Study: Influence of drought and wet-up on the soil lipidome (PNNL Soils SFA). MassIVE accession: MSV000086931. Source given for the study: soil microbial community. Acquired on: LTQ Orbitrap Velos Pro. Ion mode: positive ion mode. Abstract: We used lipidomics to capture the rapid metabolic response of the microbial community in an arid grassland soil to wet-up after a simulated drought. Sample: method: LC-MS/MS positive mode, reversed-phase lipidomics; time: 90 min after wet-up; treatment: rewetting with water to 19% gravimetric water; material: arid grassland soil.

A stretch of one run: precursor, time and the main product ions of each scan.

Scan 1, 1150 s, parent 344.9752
strong (>30%): 289.124 327.177
medium (5-30%): 177.101 249.133 264.235 275.314 298.172 326.224 333.216 337.836
weak (<5%): 230.044

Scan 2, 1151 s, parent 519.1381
strong (>30%): 281.042 503.122
medium (5-30%): 299.006 500.546

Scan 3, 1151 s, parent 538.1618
strong (>30%): 147.065 149.045 281.051 282.051 283.048 299.061 301.058 417.034
medium (5-30%): 151.041 221.084 300.062 328.963 343.015 416.035

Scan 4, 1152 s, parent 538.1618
strong (>30%): 505.134 521.096
medium (5-30%): 281.035 283.020
weak (<5%): 282.019

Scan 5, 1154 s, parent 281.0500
strong (>30%): 224.219 225.254 245.239 263.262
medium (5-30%): 97.061 108.856 141.956 189.118 218.226 219.103 236.100 246.174 262.218 266.937

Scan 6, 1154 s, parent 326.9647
strong (>30%): 265.275 309.234
medium (5-30%): 127.002 135.095 173.163 181.058 239.158 250.919 271.329 281.299 315.086
weak (<5%): 81.098

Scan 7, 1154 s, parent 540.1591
strong (>30%): 149.045 281.050 283.048 284.048 285.045 301.058 419.032
medium (5-30%): 147.065 149.062 151.041 282.051 303.055 417.034 418.033

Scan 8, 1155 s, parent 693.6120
strong (>30%): 693.613
medium (5-30%): 184.073 352.284 411.357
weak (<5%): 116.070 185.077 237.221 353.287 366.300 370.295 380.315

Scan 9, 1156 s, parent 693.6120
strong (>30%): 352.306
medium (5-30%): 184.044 353.284 366.307 370.327 380.365 411.396 634.550 675.668

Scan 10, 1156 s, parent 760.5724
strong (>30%): 184.073
medium (5-30%): 185.076 186.077 500.394
weak (<5%): 129.102 496.362 536.372

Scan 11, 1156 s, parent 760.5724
strong (>30%): 183.993 536.376
medium (5-30%): 184.987 185.994 393.312 411.359 478.344 482.380 496.427 498.400 500.379 518.328 635.672 742.705

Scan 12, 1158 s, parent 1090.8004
strong (>30%): 1090.843
medium (5-30%): 1089.951

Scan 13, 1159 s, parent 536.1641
strong (>30%): 281.051 299.061 415.036
medium (5-30%): 147.066 149.045 221.084 223.063 263.256 326.965 341.017 344.976 359.028
weak (<5%): 262.253

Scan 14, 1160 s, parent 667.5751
strong (>30%): 649.653 650.592
medium (5-30%): 250.186 324.354 384.391 386.428 401.348 403.431 631.805 632.746 648.812
weak (<5%): 352.294 520.314 526.468

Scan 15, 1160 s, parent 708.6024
strong (>30%): 690.718
medium (5-30%): 377.289 378.284 395.332 470.415 471.433 552.563 553.625 567.543 672.572 689.653
weak (<5%): 396.377 583.598 691.720

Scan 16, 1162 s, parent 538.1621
strong (>30%): 147.065 149.044 281.050 282.051 283.047 301.058 417.034
medium (5-30%): 151.041 221.084 299.061 300.061 328.962 343.014 346.973

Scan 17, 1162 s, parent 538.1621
strong (>30%): 505.069 521.104
medium (5-30%): 280.992 283.009
weak (<5%): 282.035 519.602

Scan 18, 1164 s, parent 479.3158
strong (>30%): 479.318
medium (5-30%): 461.478
weak (<5%): 339.347 395.352 408.425 411.310 423.329 443.501 447.430 460.653 462.493

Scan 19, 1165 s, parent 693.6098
strong (>30%): 350.268 693.614
medium (5-30%): 116.070 184.073 351.272 352.284 366.300 380.316 409.342
weak (<5%): 353.287 367.303 381.319 410.345 411.358

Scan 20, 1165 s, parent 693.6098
strong (>30%): 350.354 352.358 366.387 380.386
medium (5-30%): 184.096 351.356 367.397 368.365 381.409 409.436 411.421 425.477 634.691 676.799

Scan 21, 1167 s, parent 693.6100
strong (>30%): 693.613
medium (5-30%): 184.073 350.268
weak (<5%): 116.070 152.056 185.077 351.271 352.284 366.300 368.279 380.315 409.342 425.373 439.389

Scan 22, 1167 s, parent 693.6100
strong (>30%): 184.050 350.302
medium (5-30%): 185.036 351.276 352.315 366.316 368.338 380.357 409.373 439.438 538.612 552.648 634.648 675.682

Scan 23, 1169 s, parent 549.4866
strong (>30%): 481.345 531.518
medium (5-30%): 219.157 237.161 239.244 293.293 299.314 341.335 357.200 413.321 425.340 493.465 530.612
weak (<5%): 475.553

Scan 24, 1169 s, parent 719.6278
strong (>30%): 719.628
medium (5-30%): 184.073 378.299
weak (<5%): 116.070 185.077 350.269 396.309 437.372

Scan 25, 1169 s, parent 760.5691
strong (>30%): 184.073
medium (5-30%): 185.077 186.077 498.378
weak (<5%): 236.149 480.368 500.394

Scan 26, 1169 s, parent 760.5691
strong (>30%): 184.001 480.388 498.384
medium (5-30%): 184.958 186.018 478.463 482.528 496.434 499.409 500.466 702.542 742.606
weak (<5%): 481.532 536.270

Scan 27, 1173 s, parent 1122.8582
strong (>30%): 687.607 719.620 751.705 783.733 1104.814
medium (5-30%): 637.737 651.720 669.686
weak (<5%): 559.305 733.670 752.744 1078.861 1086.778 1105.853

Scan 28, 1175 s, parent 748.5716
strong (>30%): 184.073
medium (5-30%): 185.077 186.077 706.652
weak (<5%): 486.378

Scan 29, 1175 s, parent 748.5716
strong (>30%): 184.030 706.772 730.734
medium (5-30%): 185.003 186.033 468.373 480.465 486.426 498.531 593.696 688.704 729.875
weak (<5%): 687.728 712.521

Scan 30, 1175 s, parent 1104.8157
strong (>30%): 1104.119 1104.930

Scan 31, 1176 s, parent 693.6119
strong (>30%): 693.613
medium (5-30%): 184.073 350.268
weak (<5%): 116.070 152.056 185.077 352.284 366.300 368.279 378.299 380.315 409.342 439.389

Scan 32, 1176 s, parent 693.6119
strong (>30%): 350.271 380.315 675.640
medium (5-30%): 184.045 351.271 352.271 366.292 368.367 409.320 439.424 538.553 552.551 634.647 674.674

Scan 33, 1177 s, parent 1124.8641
strong (>30%): 689.805 719.738 720.595 721.774 752.711 753.831 785.763 1089.026 1106.806
medium (5-30%): 684.571 688.793 783.606 784.938 1107.607

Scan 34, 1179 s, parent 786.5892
strong (>30%): 184.025
medium (5-30%): 184.997 186.039 768.702

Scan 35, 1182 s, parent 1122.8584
strong (>30%): 719.686 751.742 783.659 1105.044
medium (5-30%): 558.414 625.342 637.717 661.445 669.629 687.676 733.738 1091.057 1094.824 1105.847

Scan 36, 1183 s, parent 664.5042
strong (>30%): 136.061 664.504
medium (5-30%): 137.065

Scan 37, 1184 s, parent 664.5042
strong (>30%): 135.993 136.992 646.737
medium (5-30%): 383.346 456.418 509.596 591.440 608.481 628.603 645.709
weak (<5%): 282.276 365.419 384.425 455.358

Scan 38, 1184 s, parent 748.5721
strong (>30%): 184.073
medium (5-30%): 185.076 186.077 498.378

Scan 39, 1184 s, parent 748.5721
strong (>30%): 183.991 498.396
medium (5-30%): 184.984 185.997 378.296 468.339 480.371 486.393 586.620 593.715 706.701 730.711
weak (<5%): 568.528 729.804

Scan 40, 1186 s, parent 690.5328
strong (>30%): 164.029 549.510
medium (5-30%): 548.865 671.650 672.615
weak (<5%): 673.571

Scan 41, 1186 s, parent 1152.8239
strong (>30%): 643.402 661.419
medium (5-30%): 625.483 1134.867
weak (<5%): 592.333 662.109 987.877

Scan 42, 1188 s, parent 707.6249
strong (>30%): 366.300 707.629
medium (5-30%): 184.073 425.373
weak (<5%): 115.086 116.070 166.072 185.077 367.303 384.310 426.377

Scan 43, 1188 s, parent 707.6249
strong (>30%): 184.051 366.349
medium (5-30%): 384.359 425.451 689.721
weak (<5%): 185.041 367.348 648.662 688.794

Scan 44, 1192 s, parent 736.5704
strong (>30%): 184.073 276.268 280.263 538.497
medium (5-30%): 185.077 259.241 263.236 294.278 376.320 510.502 526.497 540.513 556.508 558.523

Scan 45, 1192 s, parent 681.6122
strong (>30%): 338.292
medium (5-30%): 339.267 356.287 366.343 380.336 397.368 663.694
weak (<5%): 398.359 425.381 622.607 645.696 662.779

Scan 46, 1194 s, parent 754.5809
strong (>30%): 184.073
medium (5-30%): 104.107 722.664 736.681
weak (<5%): 704.650 718.670

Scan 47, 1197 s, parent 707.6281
strong (>30%): 366.345
medium (5-30%): 367.327 378.360 384.354 425.449 689.715
weak (<5%): 406.395 426.445 648.681

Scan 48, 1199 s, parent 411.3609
strong (>30%): 275.204 393.352
medium (5-30%): 135.123 157.036 161.131 163.066 177.170 191.131 205.120 253.210 271.209 281.187 289.272 394.313

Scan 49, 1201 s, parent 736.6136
strong (>30%): 736.607
medium (5-30%): 184.073 276.268 454.352 472.362 482.383 500.394 538.497
weak (<5%): 185.077 236.149 280.263 376.320 510.502 556.508

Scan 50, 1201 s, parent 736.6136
strong (>30%): 454.399 472.371 482.422 500.441 538.544 556.553
medium (5-30%): 183.998 368.405 369.383 473.438 501.419 558.552 574.534 718.680

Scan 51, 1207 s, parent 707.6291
strong (>30%): 166.001 364.296 366.286 377.312 689.645
medium (5-30%): 183.987 367.399 378.293 395.339 406.334 423.466 425.409 566.574 688.705

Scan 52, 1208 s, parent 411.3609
strong (>30%): 393.324
medium (5-30%): 157.129 163.200 177.112 199.121 215.200 253.284 257.184 313.299 327.345 394.360
weak (<5%): 109.145 203.132 285.215

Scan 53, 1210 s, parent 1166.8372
strong (>30%): 643.415 661.369
medium (5-30%): 625.432 657.508 675.523 1148.848
weak (<5%): 592.442 1001.807

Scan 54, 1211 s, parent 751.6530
strong (>30%): 380.336
medium (5-30%): 381.341 439.410 733.699
weak (<5%): 488.466 596.637 692.689

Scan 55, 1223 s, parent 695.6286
strong (>30%): 366.317
medium (5-30%): 338.303 367.313 384.340 394.359 425.417 676.731 677.689
weak (<5%): 426.424 636.716

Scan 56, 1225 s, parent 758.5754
strong (>30%): 205.986
medium (5-30%): 184.035 456.262 530.417 535.488 589.548 740.635
weak (<5%): 169.951 187.960 603.542 739.654

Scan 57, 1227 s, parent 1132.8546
strong (>30%): 609.398 627.426
medium (5-30%): 591.458 1001.790 1114.908
weak (<5%): 558.487

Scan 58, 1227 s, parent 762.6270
strong (>30%): 480.453 482.488 498.472 500.465
medium (5-30%): 184.057 499.492 501.477 719.823 720.790 743.761 744.756
weak (<5%): 236.143 481.453 483.472

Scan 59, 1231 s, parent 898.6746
strong (>30%): 336.114 354.114
medium (5-30%): 232.048 880.677

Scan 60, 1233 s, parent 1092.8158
strong (>30%): 1092.172 1092.899

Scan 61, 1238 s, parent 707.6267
strong (>30%): 366.302
medium (5-30%): 184.029 352.314 367.304 425.404 552.542 689.692
weak (<5%): 384.340 648.551 688.681

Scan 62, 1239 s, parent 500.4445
strong (>30%): 482.404
medium (5-30%): 149.067 163.065 177.157 191.106 231.183 447.444 455.428 464.393 465.484 483.408
weak (<5%): 255.219 262.008 273.167

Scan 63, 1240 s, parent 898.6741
strong (>30%): 336.116 354.099
medium (5-30%): 607.323 880.758
weak (<5%): 232.026

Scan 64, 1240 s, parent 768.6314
strong (>30%): 500.394 768.636
medium (5-30%): 184.073 504.389 736.607
weak (<5%): 236.149 454.352 482.384 487.374 501.397

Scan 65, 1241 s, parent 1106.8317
strong (>30%): 1106.832
medium (5-30%): 1105.835
weak (<5%): 1106.125 1106.235 1106.345 1106.447 1107.238

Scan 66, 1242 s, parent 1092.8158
strong (>30%): 1092.918
medium (5-30%): 1092.222

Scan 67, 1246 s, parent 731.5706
strong (>30%): 590.598 713.592
medium (5-30%): 572.617 589.851 712.684
weak (<5%): 184.005

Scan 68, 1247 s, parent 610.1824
strong (>30%): 221.084 355.069
medium (5-30%): 147.065 149.045 239.094 266.999 281.050 285.009 299.061 400.984 415.036
weak (<5%): 326.965

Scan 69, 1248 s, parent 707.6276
strong (>30%): 366.284
medium (5-30%): 183.995 338.354 367.273 425.382 552.559 566.537 689.647
weak (<5%): 384.316 426.363 648.596

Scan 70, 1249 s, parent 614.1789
strong (>30%): 221.084 223.080 357.067 358.067 359.065
medium (5-30%): 149.044 222.084 268.995 283.047 287.006 355.069 356.070 402.982 404.979

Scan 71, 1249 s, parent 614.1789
strong (>30%): 357.098 358.088 359.068
medium (5-30%): 283.022 355.106 356.110 373.124 581.202 597.033
weak (<5%): 223.120 375.191

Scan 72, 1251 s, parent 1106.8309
strong (>30%): 1106.156 1106.917

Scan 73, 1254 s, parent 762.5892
strong (>30%): 184.007
medium (5-30%): 185.009 185.995
weak (<5%): 498.394 500.467 744.743

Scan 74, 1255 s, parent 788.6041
strong (>30%): 184.001
medium (5-30%): 185.010 186.034
weak (<5%): 770.912

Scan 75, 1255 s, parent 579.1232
strong (>30%): 221.037 357.003 560.487 561.530
medium (5-30%): 222.039 223.026 283.117 308.087 315.227 354.981 415.028 417.034 491.060 542.557

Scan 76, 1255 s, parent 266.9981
strong (>30%): 231.112 249.275
medium (5-30%): 134.934 157.202 207.072 209.094 239.167 258.889
weak (<5%): 233.177

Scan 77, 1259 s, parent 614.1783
strong (>30%): 221.084 223.080 357.067 358.067 359.065
medium (5-30%): 149.044 222.084 268.996 283.048 287.006 355.069 356.070 402.981 404.979

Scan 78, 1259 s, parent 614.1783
strong (>30%): 357.067 358.065 359.044
medium (5-30%): 355.085 356.085 373.169 581.165 597.040
weak (<5%): 223.050 283.005 375.050

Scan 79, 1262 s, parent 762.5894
strong (>30%): 183.993
medium (5-30%): 184.983 186.054 502.542
weak (<5%): 498.445 744.818

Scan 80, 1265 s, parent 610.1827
strong (>30%): 221.084 355.069
medium (5-30%): 147.065 149.045 239.094 266.999 281.050 285.009 299.061 400.984 415.036
weak (<5%): 326.965

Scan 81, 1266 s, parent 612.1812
strong (>30%): 221.084 355.069 356.070 357.067
medium (5-30%): 149.044 222.084 223.080 266.998 268.996 281.050 283.048 285.009 402.982 417.034

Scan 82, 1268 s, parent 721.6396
strong (>30%): 380.316 721.644
medium (5-30%): 116.070 184.073 381.319 439.389
weak (<5%): 185.077 265.252 352.284 366.300 398.326 440.392

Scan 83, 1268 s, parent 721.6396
strong (>30%): 184.040 380.349
medium (5-30%): 352.351 381.308 398.363 439.429
weak (<5%): 366.323 662.676 703.697

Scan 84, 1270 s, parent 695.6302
strong (>30%): 352.275 380.326 429.258 676.772 677.698
medium (5-30%): 353.288 381.340 411.320 423.374 439.426 486.448 635.631 659.644
weak (<5%): 678.583

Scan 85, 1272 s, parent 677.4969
strong (>30%): 151.061
medium (5-30%): 136.062 677.506

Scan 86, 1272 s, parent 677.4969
strong (>30%): 150.966
medium (5-30%): 658.645 659.588
weak (<5%): 633.550

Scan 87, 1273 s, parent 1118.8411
strong (>30%): 1118.842
weak (<5%): 111.044 143.070

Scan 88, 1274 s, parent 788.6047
strong (>30%): 183.987
medium (5-30%): 184.989 186.047 564.475 770.694
weak (<5%): 663.734

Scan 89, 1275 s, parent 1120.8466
strong (>30%): 1120.845
weak (<5%): 143.070

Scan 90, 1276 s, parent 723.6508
strong (>30%): 380.434 381.414
medium (5-30%): 382.422 399.444 439.539 440.517 663.779
weak (<5%): 398.445

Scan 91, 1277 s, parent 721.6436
strong (>30%): 380.344
medium (5-30%): 381.311 398.342 439.405
weak (<5%): 440.451 662.581
